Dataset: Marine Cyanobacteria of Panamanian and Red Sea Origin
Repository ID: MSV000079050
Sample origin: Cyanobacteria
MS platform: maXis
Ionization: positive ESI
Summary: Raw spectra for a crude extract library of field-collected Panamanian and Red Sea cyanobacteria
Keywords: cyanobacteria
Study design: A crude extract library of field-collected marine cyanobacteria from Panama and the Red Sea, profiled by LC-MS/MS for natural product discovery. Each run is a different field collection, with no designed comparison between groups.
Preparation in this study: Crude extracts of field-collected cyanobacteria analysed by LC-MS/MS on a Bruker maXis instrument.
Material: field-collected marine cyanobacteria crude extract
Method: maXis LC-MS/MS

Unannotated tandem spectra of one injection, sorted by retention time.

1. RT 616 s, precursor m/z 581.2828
Product m/z | Rel. Int.
:-: | :-:
581.277 | 100
579.289 | 11
579.257 | 11
553.273 | 10
551.267 | 8
550.260 | 28
549.247 | 58
546.500 | 8
537.358 | 9
537.285 | 14
522.379 | 8
521.396 | 8
521.263 | 9
489.221 | 8
479.244 | 12
477.230 | 21
476.222 | 15
449.232 | 11
448.220 | 8
420.231 | 9
327.176 | 7
307.216 | 12
292.156 | 24
290.245 | 9
274.144 | 8
259.210 | 7
246.149 | 8
140.082 | 8

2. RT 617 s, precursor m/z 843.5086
Product m/z | Rel. Int.
:-: | :-:
843.500 | 79
841.660 | 7
841.560 | 25
841.493 | 7
840.608 | 6
840.454 | 7
839.593 | 29
837.335 | 8
809.520 | 12
808.585 | 8
808.519 | 22
807.522 | 100
789.514 | 7
669.397 | 9
621.474 | 6
603.463 | 13
536.284 | 7
535.273 | 6
498.320 | 9
497.311 | 22
455.281 | 6
333.197 | 20
311.255 | 10
275.197 | 12
273.191 | 7
231.142 | 7
181.106 | 6
147.081 | 7

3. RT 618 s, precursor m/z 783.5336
Product m/z | Rel. Int.
:-: | :-:
781.538 | 40
622.471 | 21
621.469 | 33
606.484 | 17
605.477 | 21
604.463 | 32
603.459 | 71
602.464 | 17
601.456 | 36
588.462 | 16
587.473 | 26
586.455 | 20
585.452 | 15
535.288 | 20
494.274 | 15
493.275 | 47
365.225 | 25
337.216 | 14
314.270 | 16
313.276 | 100
291.194 | 18
275.200 | 20
273.189 | 35
259.207 | 17
217.161 | 14
188.116 | 22
184.079 | 14
137.062 | 13

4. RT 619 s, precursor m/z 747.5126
Product m/z | Rel. Int.
:-: | :-:
744.582 | 40
729.497 | 9
711.483 | 10
693.462 | 10
597.456 | 9
590.492 | 10
589.478 | 21
587.459 | 16
586.453 | 58
585.450 | 100
567.439 | 9
493.406 | 8
386.262 | 9
363.246 | 8
333.240 | 27
315.230 | 9
313.273 | 13
309.240 | 13
269.171 | 9
261.218 | 10
260.208 | 12
259.207 | 16
241.194 | 12
233.195 | 8
161.133 | 10
133.098 | 8
123.114 | 10
95.082 | 9

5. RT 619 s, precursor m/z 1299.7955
Product m/z | Rel. Int.
:-: | :-:
537.278 | 11
536.272 | 37
535.270 | 100

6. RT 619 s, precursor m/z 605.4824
Product m/z | Rel. Int.
:-: | :-:
603.404 | 46
602.372 | 17
589.473 | 17
588.476 | 12
587.467 | 19
574.857 | 12
551.259 | 47
550.257 | 100
549.252 | 15
543.371 | 15
536.240 | 10
535.225 | 15
521.268 | 10
521.221 | 12
478.231 | 18
477.227 | 22
463.202 | 31
430.244 | 10
349.239 | 11
336.135 | 11
313.271 | 45
275.199 | 18
227.141 | 11
220.101 | 11
185.108 | 11
135.115 | 10
121.108 | 12
110.059 | 11

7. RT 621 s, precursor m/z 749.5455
Product m/z | Rel. Int.
:-: | :-:
749.538 | 100
747.483 | 2
747.416 | 2
746.584 | 2
745.592 | 2
730.517 | 2
590.492 | 6
589.481 | 10
588.471 | 2
587.468 | 2
586.455 | 4
585.449 | 9
535.275 | 2
403.254 | 2
397.319 | 2
333.241 | 3
313.274 | 6
309.238 | 2
271.196 | 2
260.210 | 2
259.206 | 4
241.192 | 2
224.919 | 2
190.164 | 2
171.115 | 2
161.133 | 2
135.120 | 2
133.100 | 2

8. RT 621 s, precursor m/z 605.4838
Product m/z | Rel. Int.
:-: | :-:
603.466 | 7
603.396 | 25
590.510 | 8
587.459 | 14
565.284 | 7
551.259 | 19
550.255 | 100
549.240 | 11
539.258 | 7
536.237 | 13
535.227 | 13
521.252 | 7
479.258 | 7
478.230 | 9
477.229 | 20
464.225 | 8
463.212 | 17
462.204 | 7
450.240 | 14
449.237 | 17
435.223 | 7
420.229 | 7
408.227 | 7
401.210 | 7
313.272 | 11
275.198 | 7
179.179 | 8
133.098 | 7

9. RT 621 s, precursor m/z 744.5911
Product m/z | Rel. Int.
:-: | :-:
744.584 | 100
742.949 | 7
741.538 | 9
728.561 | 12
727.548 | 7
587.464 | 12
586.455 | 11
585.449 | 14
567.427 | 7
553.730 | 9
535.255 | 8
466.361 | 9
397.321 | 10
372.197 | 15
313.272 | 15
311.259 | 7
309.237 | 12
271.205 | 9
259.197 | 17
239.174 | 7
212.114 | 9
191.139 | 9
177.112 | 12
173.137 | 7
169.218 | 9
135.118 | 13
133.086 | 10
95.081 | 9

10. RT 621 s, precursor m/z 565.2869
Product m/z | Rel. Int.
:-: | :-:
565.281 | 100
563.431 | 13
563.281 | 12
562.448 | 9
562.411 | 9
547.266 | 19
546.523 | 10
538.287 | 8
537.294 | 12
535.267 | 8
534.261 | 9
533.255 | 23
522.262 | 7
477.218 | 13
462.229 | 7
461.224 | 6
460.224 | 7
447.214 | 7
411.738 | 7
296.295 | 7
285.296 | 10
273.177 | 7
265.253 | 8
184.079 | 8
175.153 | 7
163.044 | 8
140.073 | 7
109.066 | 7

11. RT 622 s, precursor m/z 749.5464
Product m/z | Rel. Int.
:-: | :-:
749.538 | 100
745.562 | 2
735.935 | 1
733.518 | 2
590.482 | 4
589.480 | 11
587.456 | 2
585.445 | 3
536.274 | 1
507.400 | 2
334.252 | 1
333.242 | 5
314.281 | 2
313.273 | 9
275.200 | 1
271.201 | 1
259.205 | 6
242.196 | 3
241.194 | 2
239.250 | 2
232.216 | 2
183.114 | 2
175.147 | 2
173.132 | 2
161.132 | 2
148.114 | 1
147.116 | 1
121.062 | 2

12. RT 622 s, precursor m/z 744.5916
Product m/z | Rel. Int.
:-: | :-:
742.555 | 27
742.505 | 24
742.461 | 23
741.479 | 34
741.416 | 33
740.408 | 26
730.490 | 18
727.546 | 23
587.473 | 54
585.454 | 100
507.272 | 22
459.362 | 19
430.285 | 28
397.326 | 34
383.253 | 20
313.273 | 25
309.233 | 31
301.145 | 27
275.205 | 25
272.208 | 30
231.214 | 26
181.096 | 29
177.111 | 26
174.055 | 25
156.046 | 28
133.100 | 17
133.080 | 32
119.088 | 24

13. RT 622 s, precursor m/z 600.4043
Product m/z | Rel. Int.
:-: | :-:
600.395 | 100
598.474 | 11
598.440 | 8
598.399 | 5
598.297 | 6
583.433 | 8
543.387 | 5
412.242 | 8
397.336 | 8
383.313 | 8
378.154 | 5
344.159 | 5
322.177 | 10
309.240 | 6
286.113 | 10
275.195 | 6
249.085 | 5
184.101 | 11
161.064 | 11
158.082 | 14
145.099 | 6
139.088 | 36
138.828 | 8
135.060 | 7
105.070 | 7
91.053 | 7

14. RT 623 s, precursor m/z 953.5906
Product m/z | Rel. Int.
:-: | :-:
951.556 | 59
950.643 | 39
942.009 | 38
883.512 | 37
698.338 | 61
661.385 | 55
660.363 | 100
659.362 | 63
600.392 | 33
578.463 | 43
578.284 | 72
576.403 | 54
576.365 | 48
550.245 | 48
536.274 | 51
535.266 | 50
474.211 | 54
351.277 | 48
347.096 | 71
313.272 | 78
304.197 | 38
259.206 | 47
252.095 | 32
203.052 | 48
196.165 | 71
163.114 | 38
156.101 | 52
135.090 | 63

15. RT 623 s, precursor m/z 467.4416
Product m/z | Rel. Int.
:-: | :-:
467.435 | 100
465.341 | 16
465.247 | 12
464.336 | 14
398.357 | 8
397.362 | 6
295.713 | 7
251.145 | 8
250.146 | 9
204.085 | 7
192.108 | 7
191.108 | 5
150.060 | 7
149.094 | 14
139.087 | 5
133.059 | 12
106.071 | 7
105.072 | 6

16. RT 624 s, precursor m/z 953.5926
Product m/z | Rel. Int.
:-: | :-:
953.579 | 100
951.557 | 8
950.608 | 7
949.548 | 4
907.513 | 5
871.519 | 6
698.331 | 13
697.320 | 7
660.347 | 6
659.362 | 16
630.484 | 5
589.483 | 7
577.346 | 7
577.267 | 9
576.386 | 11
575.318 | 4
537.398 | 8
535.272 | 5
515.175 | 6
477.357 | 4
397.331 | 8
385.177 | 5
313.280 | 5
289.181 | 6
285.178 | 5
259.113 | 6
204.087 | 4

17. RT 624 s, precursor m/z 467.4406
Product m/z | Rel. Int.
:-: | :-:
467.436 | 100
465.333 | 11
465.225 | 7
451.417 | 4
450.404 | 6
435.394 | 7
397.356 | 7
363.373 | 7
337.249 | 5
293.300 | 7
173.028 | 6
149.096 | 5
105.063 | 5

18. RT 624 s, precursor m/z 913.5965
Product m/z | Rel. Int.
:-: | :-:
911.634 | 7
911.583 | 9
753.543 | 8
751.537 | 9
734.542 | 13
733.519 | 13
697.516 | 7
591.239 | 7
590.492 | 22
589.484 | 54
539.388 | 8
538.396 | 26
537.392 | 43
399.341 | 7
398.331 | 38
397.328 | 100
396.673 | 8
333.241 | 9
314.279 | 16
313.275 | 37
259.206 | 12
249.168 | 8
241.194 | 9
237.097 | 7
159.120 | 9
154.123 | 7
128.067 | 7
109.103 | 9

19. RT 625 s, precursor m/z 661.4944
Product m/z | Rel. Int.
:-: | :-:
661.485 | 100
659.553 | 2
659.469 | 3
659.277 | 3
659.219 | 3
658.513 | 2
658.417 | 3
658.326 | 2
656.975 | 2
655.657 | 2
644.207 | 2
642.527 | 1
586.222 | 2
554.487 | 1
535.266 | 2
534.329 | 2
534.263 | 2
446.202 | 1
397.318 | 3
381.296 | 2
376.345 | 2
375.345 | 2
372.180 | 2
355.202 | 1
344.326 | 2
286.139 | 2
243.112 | 2
237.075 | 2

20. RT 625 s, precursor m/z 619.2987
Product m/z | Rel. Int.
:-: | :-:
617.459 | 90
617.384 | 7
616.190 | 6
601.432 | 6
600.494 | 10
581.486 | 6
535.249 | 10
534.256 | 21
533.252 | 100
518.216 | 7
515.244 | 8
489.259 | 5
478.234 | 4
473.226 | 5
461.225 | 7
460.260 | 4
460.217 | 6
397.326 | 5
365.226 | 4
320.149 | 6
311.263 | 5
205.137 | 5
196.134 | 6
193.088 | 5
165.158 | 5
146.064 | 4
138.082 | 5
95.084 | 4

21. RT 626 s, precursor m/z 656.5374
Product m/z | Rel. Int.
:-: | :-:
654.296 | 100
653.468 | 43
653.402 | 42
653.296 | 74
641.507 | 43
639.504 | 90
639.449 | 52
620.518 | 53
597.452 | 42
539.268 | 46
537.221 | 42
534.486 | 42
534.258 | 85
529.247 | 40
472.240 | 43
399.212 | 50
397.328 | 76
386.254 | 43
371.023 | 49
343.316 | 50
316.203 | 44
313.265 | 62
285.115 | 43
284.300 | 45
255.162 | 43
245.150 | 43
218.017 | 48
210.112 | 43

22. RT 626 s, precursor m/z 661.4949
Product m/z | Rel. Int.
:-: | :-:
661.486 | 100
659.532 | 3
659.499 | 1
659.276 | 10
659.220 | 1
658.832 | 1
658.495 | 1
640.493 | 1
618.281 | 1
581.220 | 1
577.280 | 2
539.251 | 1
537.235 | 3
522.242 | 1
499.244 | 1
448.729 | 1
439.376 | 2
324.185 | 2
294.237 | 2
275.207 | 1
225.113 | 1
212.124 | 1
160.112 | 1
151.109 | 1
143.086 | 1
139.084 | 1
126.058 | 1
110.097 | 1

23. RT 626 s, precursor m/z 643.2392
Product m/z | Rel. Int.
:-: | :-:
643.233 | 100
641.310 | 10
640.306 | 26
639.311 | 16
626.217 | 8
625.218 | 12
594.193 | 6
593.195 | 9
585.214 | 5
584.227 | 12
583.212 | 6
575.190 | 8
567.195 | 8
566.203 | 5
554.276 | 11
553.273 | 12
552.267 | 13
551.207 | 5
549.210 | 6
538.218 | 8
537.194 | 9
534.172 | 5
533.176 | 6
523.192 | 8
522.175 | 5
520.164 | 5
519.203 | 7
510.178 | 7

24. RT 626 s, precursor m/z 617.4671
Product m/z | Rel. Int.
:-: | :-:
617.459 | 100
615.481 | 3
615.393 | 4
614.547 | 5
602.494 | 4
601.503 | 4
601.461 | 5
600.492 | 4
535.270 | 3
534.255 | 9
533.253 | 27
532.244 | 3
531.235 | 5
404.355 | 4
398.331 | 3
393.235 | 3
275.201 | 3
273.184 | 4
271.880 | 3
255.102 | 3
245.104 | 3
238.075 | 3
219.188 | 3
185.103 | 3
173.093 | 3
142.959 | 3
139.109 | 3
80.953 | 3

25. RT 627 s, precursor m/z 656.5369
Product m/z | Rel. Int.
:-: | :-:
656.530 | 100
654.311 | 21
653.290 | 21
640.513 | 27
639.497 | 41
636.332 | 12
627.233 | 26
599.238 | 13
595.479 | 10
572.234 | 13
567.255 | 10
556.237 | 13
555.233 | 16
537.228 | 21
535.266 | 13
533.367 | 14
529.312 | 12
495.174 | 12
493.407 | 10
415.261 | 14
397.336 | 9
357.338 | 12
322.187 | 12
222.169 | 13
197.117 | 11
178.126 | 12
133.083 | 11
130.064 | 10

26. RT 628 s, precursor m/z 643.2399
Product m/z | Rel. Int.
:-: | :-:
643.232 | 100
640.309 | 17
639.310 | 11
627.218 | 10
626.227 | 14
625.223 | 27
611.207 | 7
607.253 | 5
594.201 | 10
593.197 | 20
585.224 | 9
584.217 | 13
583.208 | 6
567.206 | 8
565.202 | 14
558.223 | 8
555.214 | 7
554.273 | 8
553.270 | 10
552.194 | 7
551.197 | 7
550.207 | 6
549.204 | 7
538.209 | 7
537.208 | 16
523.190 | 7
520.180 | 6
519.195 | 13

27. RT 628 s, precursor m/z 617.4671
Product m/z | Rel. Int.
:-: | :-:
617.460 | 100
615.543 | 2
614.545 | 4
614.433 | 2
602.518 | 2
601.502 | 3
600.493 | 4
584.504 | 2
575.306 | 2
572.338 | 2
535.268 | 2
534.265 | 2
533.254 | 8
532.240 | 3
531.239 | 2
515.238 | 2
499.209 | 3
487.255 | 2
457.310 | 2
372.684 | 2
359.170 | 2
339.226 | 2
320.156 | 2
283.276 | 2
279.259 | 2
254.142 | 2
197.141 | 3
152.087 | 2

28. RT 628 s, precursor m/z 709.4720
Product m/z | Rel. Int.
:-: | :-:
707.517 | 100
707.494 | 67
707.377 | 90
706.490 | 52
705.520 | 72
695.350 | 52
694.339 | 52
689.322 | 47
675.414 | 50
662.266 | 36
634.329 | 35
627.330 | 44
579.287 | 31
533.430 | 39
529.407 | 49
477.305 | 40
365.191 | 44
364.177 | 40
314.277 | 36
313.277 | 41
187.119 | 60
162.078 | 57
133.102 | 35
109.062 | 53

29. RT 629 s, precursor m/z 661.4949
Product m/z | Rel. Int.
:-: | :-:
661.486 | 100
659.504 | 4
659.444 | 4
659.280 | 33
658.870 | 3
658.529 | 3
658.396 | 6
657.475 | 3
643.536 | 4
642.273 | 3
641.279 | 3
621.866 | 3
599.246 | 3
587.221 | 3
586.235 | 3
581.213 | 7
555.228 | 3
538.232 | 6
537.226 | 5
529.255 | 8
500.267 | 3
451.283 | 3
349.921 | 3
346.152 | 3
212.130 | 3
166.084 | 3
119.081 | 3
106.987 | 3

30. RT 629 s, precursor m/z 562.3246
Product m/z | Rel. Int.
:-: | :-:
560.392 | 12
538.254 | 22
537.246 | 39
522.247 | 18
521.255 | 47
506.225 | 11
505.229 | 16
504.244 | 19
503.241 | 100
494.263 | 14
493.255 | 37
492.217 | 26
488.215 | 10
478.238 | 16
477.263 | 15
477.191 | 15
476.250 | 17
475.247 | 43
462.243 | 17
461.240 | 11
451.217 | 10
448.217 | 14
447.254 | 15
435.251 | 10
434.251 | 16
433.203 | 10
421.235 | 17
420.229 | 48

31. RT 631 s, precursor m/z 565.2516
Product m/z | Rel. Int.
:-: | :-:
565.244 | 100
563.318 | 25
562.316 | 35
551.451 | 5
538.254 | 6
537.249 | 19
522.255 | 10
521.255 | 23
519.245 | 5
517.264 | 4
505.235 | 7
504.245 | 12
503.243 | 30
494.258 | 6
493.257 | 10
492.213 | 6
488.216 | 4
477.264 | 7
477.193 | 6
476.248 | 7
475.246 | 6
463.174 | 7
462.243 | 9
461.230 | 5
447.221 | 4
433.200 | 5
421.233 | 14
420.228 | 23

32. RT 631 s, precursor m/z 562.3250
Product m/z | Rel. Int.
:-: | :-:
562.317 | 100
560.496 | 5
560.386 | 7
544.461 | 5
538.252 | 11
537.249 | 14
534.320 | 12
522.258 | 8
521.255 | 14
517.255 | 16
504.248 | 8
503.243 | 24
494.264 | 5
493.257 | 8
492.212 | 12
477.255 | 7
477.189 | 6
476.251 | 8
475.250 | 25
463.251 | 6
463.178 | 5
462.242 | 6
461.233 | 9
433.201 | 7
421.237 | 5
420.230 | 27
412.174 | 5
240.101 | 5

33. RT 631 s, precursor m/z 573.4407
Product m/z | Rel. Int.
:-: | :-:
573.433 | 100
571.410 | 3
571.369 | 2
570.483 | 3
570.421 | 2
558.526 | 3
342.252 | 3
216.981 | 2
159.119 | 3

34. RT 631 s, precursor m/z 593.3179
Product m/z | Rel. Int.
:-: | :-:
593.310 | 100
591.480 | 11
591.400 | 10
590.473 | 7
575.493 | 8
574.484 | 18
556.463 | 9
556.431 | 6
549.307 | 7
535.416 | 7
508.241 | 9
507.237 | 9
480.239 | 6
452.405 | 7
355.175 | 7
313.300 | 10
305.165 | 8
291.214 | 8
287.177 | 8
279.106 | 7
267.146 | 7
263.195 | 8
201.168 | 9
177.112 | 9
160.089 | 7
158.135 | 7
156.068 | 7
131.087 | 7

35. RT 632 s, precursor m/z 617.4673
Product m/z | Rel. Int.
:-: | :-:
617.460 | 100
615.519 | 2
615.438 | 3
614.511 | 2
602.521 | 2
602.449 | 2
601.454 | 4
586.763 | 3
561.239 | 3
535.312 | 4
527.338 | 2
508.381 | 2
497.256 | 3
441.380 | 3
423.269 | 2
417.384 | 3
392.222 | 3
343.131 | 3
321.078 | 3
313.278 | 2
310.312 | 2
273.188 | 2
269.153 | 3
221.094 | 3
167.089 | 3

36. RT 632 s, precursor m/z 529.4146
Product m/z | Rel. Int.
:-: | :-:
529.410 | 100
527.462 | 6
527.424 | 4
527.285 | 3
526.429 | 5
515.418 | 3
511.407 | 4
506.716 | 4
474.239 | 3
460.225 | 3
455.325 | 4
440.350 | 4
439.267 | 5
354.288 | 4
343.213 | 5
301.225 | 7
275.141 | 6
257.200 | 5
245.010 | 4
233.097 | 3
215.106 | 4
214.086 | 5
213.074 | 6
193.054 | 3
163.123 | 3
163.085 | 3
161.120 | 4
139.086 | 4

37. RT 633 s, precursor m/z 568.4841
Product m/z | Rel. Int.
:-: | :-:
568.480 | 77
566.458 | 39
566.289 | 60
566.249 | 79
565.248 | 77
558.858 | 23
552.453 | 36
551.453 | 100
549.271 | 21
547.529 | 30
540.275 | 26
504.251 | 31
503.248 | 31
489.217 | 29
478.269 | 29
478.231 | 22
461.243 | 30
420.225 | 32
388.329 | 23
347.252 | 23
327.199 | 46
309.154 | 20
238.112 | 25
209.119 | 19
191.098 | 23
189.165 | 23
149.136 | 25
126.058 | 24

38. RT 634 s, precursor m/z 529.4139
Product m/z | Rel. Int.
:-: | :-:
529.408 | 100
527.407 | 4
526.843 | 3
515.235 | 2
508.413 | 2
505.252 | 3
490.232 | 2
480.490 | 3
473.255 | 3
466.474 | 3
447.465 | 2
439.258 | 2
343.211 | 2
301.221 | 2
298.274 | 3
276.137 | 3
275.141 | 7
273.003 | 3
245.010 | 2
215.086 | 2
211.059 | 3
205.096 | 3
181.061 | 3
138.058 | 3

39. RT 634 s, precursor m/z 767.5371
Product m/z | Rel. Int.
:-: | :-:
765.529 | 12
763.506 | 12
750.524 | 13
749.527 | 22
747.509 | 10
651.455 | 12
606.474 | 15
605.478 | 17
590.490 | 10
588.467 | 22
587.471 | 24
583.437 | 11
511.283 | 10
508.396 | 12
507.404 | 20
505.390 | 13
467.378 | 11
351.253 | 10
349.239 | 16
315.279 | 15
314.278 | 33
313.275 | 100
276.202 | 11
275.203 | 30
187.111 | 10
163.109 | 11
159.117 | 13
147.116 | 10

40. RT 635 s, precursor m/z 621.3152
Product m/z | Rel. Int.
:-: | :-:
621.308 | 63
545.256 | 2
537.277 | 8
536.274 | 40
535.272 | 100
533.255 | 4
517.261 | 3
507.268 | 2
507.240 | 2
506.231 | 3
489.263 | 3
447.219 | 2

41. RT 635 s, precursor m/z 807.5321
Product m/z | Rel. Int.
:-: | :-:
807.523 | 100
805.506 | 60
804.993 | 5
804.499 | 6
804.384 | 3
803.489 | 14
697.271 | 5
644.688 | 3
589.469 | 3
584.453 | 3
554.305 | 3
551.279 | 8
549.265 | 3
499.312 | 3
498.308 | 12
497.309 | 27
495.302 | 3
333.211 | 4
331.181 | 4
314.276 | 9
313.271 | 6
269.182 | 3
257.186 | 4
195.094 | 4
177.072 | 3
176.101 | 3
141.094 | 3
121.096 | 3

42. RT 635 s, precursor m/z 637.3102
Product m/z | Rel. Int.
:-: | :-:
637.303 | 98
635.504 | 7
635.413 | 7
635.273 | 14
634.500 | 7
620.281 | 9
596.259 | 7
595.261 | 10
579.260 | 8
559.235 | 8
553.274 | 9
552.267 | 42
551.263 | 100
550.251 | 13
536.281 | 7
535.271 | 9
534.259 | 7
533.262 | 13
532.257 | 7
531.244 | 11
523.220 | 8
522.232 | 8
507.274 | 11
504.248 | 7
477.230 | 7
465.234 | 11
421.242 | 7
219.174 | 12

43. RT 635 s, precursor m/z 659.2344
Product m/z | Rel. Int.
:-: | :-:
659.227 | 100
656.364 | 7
615.228 | 6
600.219 | 10
599.211 | 9
573.215 | 8
572.219 | 18
564.238 | 7
558.210 | 6
557.202 | 6
556.218 | 5
546.231 | 5
539.196 | 6
538.214 | 10
537.208 | 10
526.183 | 6
519.236 | 9
501.214 | 6
500.192 | 7
499.199 | 9
487.173 | 7
486.174 | 6
485.175 | 15
454.197 | 6
448.261 | 5
385.231 | 5
313.280 | 5
219.176 | 5

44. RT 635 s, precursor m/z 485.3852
Product m/z | Rel. Int.
:-: | :-:
485.381 | 100
483.397 | 3
430.925 | 5
378.218 | 5
313.285 | 4
263.112 | 4

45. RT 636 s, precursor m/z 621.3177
Product m/z | Rel. Int.
:-: | :-:
621.310 | 100
537.277 | 14
536.276 | 59
536.044 | 2
535.273 | 94
534.260 | 2
533.255 | 5
518.263 | 2
517.260 | 6
507.274 | 3
507.237 | 3
506.232 | 7
490.268 | 2
489.266 | 6
462.241 | 2
447.218 | 4
434.210 | 2

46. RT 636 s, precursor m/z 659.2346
Product m/z | Rel. Int.
:-: | :-:
659.226 | 100
600.209 | 13
599.205 | 17
584.194 | 6
582.206 | 7
581.196 | 13
574.217 | 9
573.222 | 11
572.211 | 18
571.211 | 8
556.223 | 6
555.216 | 16
545.217 | 8
538.209 | 9
537.204 | 12
529.220 | 6
528.228 | 8
528.174 | 8
527.170 | 8
520.250 | 9
519.235 | 22
513.203 | 8
501.208 | 6
500.194 | 11
491.240 | 7
486.180 | 10
485.171 | 21
464.226 | 10

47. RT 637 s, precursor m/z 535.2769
Product m/z | Rel. Int.
:-: | :-:
533.493 | 26
533.247 | 22
524.443 | 22
510.276 | 21
508.279 | 54
507.275 | 100
506.226 | 32
477.344 | 18
461.238 | 40
456.433 | 21
455.348 | 20
448.214 | 36
447.220 | 54
435.253 | 63
434.243 | 20
433.204 | 32
301.217 | 49
276.123 | 30
265.141 | 21
253.152 | 21
242.201 | 22
213.072 | 30
161.134 | 23
160.033 | 22
149.062 | 20
138.077 | 22
121.100 | 19
105.069 | 19

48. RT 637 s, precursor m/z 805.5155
Product m/z | Rel. Int.
:-: | :-:
805.506 | 100
803.495 | 12
802.596 | 6
802.470 | 7
801.522 | 5
801.399 | 5
646.481 | 6
587.462 | 9
567.423 | 6
551.278 | 14
536.294 | 5
498.316 | 9
497.311 | 36
400.163 | 5
389.238 | 5
374.375 | 6
335.208 | 5
331.190 | 12
313.274 | 16
257.178 | 5
239.232 | 7
219.105 | 6
191.106 | 8
185.139 | 5
163.118 | 6
107.085 | 6
105.066 | 9
97.099 | 5

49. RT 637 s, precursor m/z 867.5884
Product m/z | Rel. Int.
:-: | :-:
865.563 | 59
865.467 | 36
864.649 | 38
864.562 | 30
864.302 | 33
850.711 | 32
705.521 | 32
644.493 | 37
611.349 | 42
577.317 | 31
553.800 | 52
497.307 | 91
475.321 | 73
465.215 | 52
405.234 | 40
393.265 | 100
311.257 | 62
269.178 | 46
261.137 | 45
204.089 | 32
146.116 | 30

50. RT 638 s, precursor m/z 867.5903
Product m/z | Rel. Int.
:-: | :-:
865.721 | 41
865.548 | 50
865.479 | 27
864.531 | 51
848.618 | 29
685.392 | 28
684.377 | 33
650.545 | 30
612.342 | 60
593.298 | 43
539.244 | 28
513.209 | 41
507.251 | 32
503.323 | 40
497.302 | 100
445.177 | 32
399.258 | 34
393.262 | 71
358.210 | 39
357.186 | 32
273.200 | 40
201.166 | 45
173.127 | 28
147.120 | 34
145.098 | 33

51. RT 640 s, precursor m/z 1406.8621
Product m/z | Rel. Int.
:-: | :-:
807.508 | 2
624.318 | 5
623.313 | 11
622.312 | 38
621.306 | 100
